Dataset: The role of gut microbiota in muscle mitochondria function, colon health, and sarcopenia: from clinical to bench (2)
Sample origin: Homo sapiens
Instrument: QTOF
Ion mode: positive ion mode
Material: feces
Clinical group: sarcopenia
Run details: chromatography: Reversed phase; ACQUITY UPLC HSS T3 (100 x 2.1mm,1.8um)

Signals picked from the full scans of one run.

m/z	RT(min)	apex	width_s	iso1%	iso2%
658.473	10.13	7.2e3	3	25	-
614.447	10.16	7.1e3	3	29	5
367.284	10.16	2.9e3	8	23	-
468.389	10.16	2.4e3	6	21	-
619.402	10.16	2.1e3	3	28	-
570.420	10.17	1.9e3	3	26	-
441.373	10.19	2.3e4	3	23	3
423.362	10.19	2.9e3	4	-	-
424.364	10.19	2.5e3	7	22	-
829.689	10.20	6.9e4	3	43	7
807.707	10.21	3.2e4	3	43	8
789.696	10.21	2.0e4	3	38	7
681.633	10.21	1.7e4	3	46	8
771.685	10.21	6.3e3	3	43	10
461.362	10.23	1.9e3	4	27	-
501.355	10.24	4.3e3	4	29	-
185.115	10.26	2.2e3	18	-	-
227.126	10.32	3.5e3	20	-	-
441.298	10.35	5.3e3	3	24	-
436.341	10.35	2.1e3	3	22	-
300.290	10.39	3.6e3	3	20	-
383.279	10.39	2.1e3	4	28	-
353.269	10.41	6.0e3	3	18	-
375.251	10.41	4.4e3	4	24	-
335.258	10.41	4.3e3	4	25	-
459.346	10.49	2.0e3	5	31	-
336.326	10.56	2.8e3	8	22	-
367.282	10.60	3.6e3	3	18	-
374.303	10.61	1.9e3	4	21	-
352.321	10.61	3.4e3	4	23	-
614.483	10.61	2.9e3	9	35	-
326.305	10.65	3.4e3	3	23	-
570.457	10.68	4.3e3	9	30	-
526.431	10.71	5.5e3	8	26	6
538.387	10.72	1.2e4	11	22	4
487.360	10.73	2.3e3	8	25	-
482.405	10.74	5.9e3	9	24	-
438.379	10.74	4.7e3	9	-	-
443.335	10.76	3.5e3	8	22	-
394.353	10.76	2.7e3	9	-	-
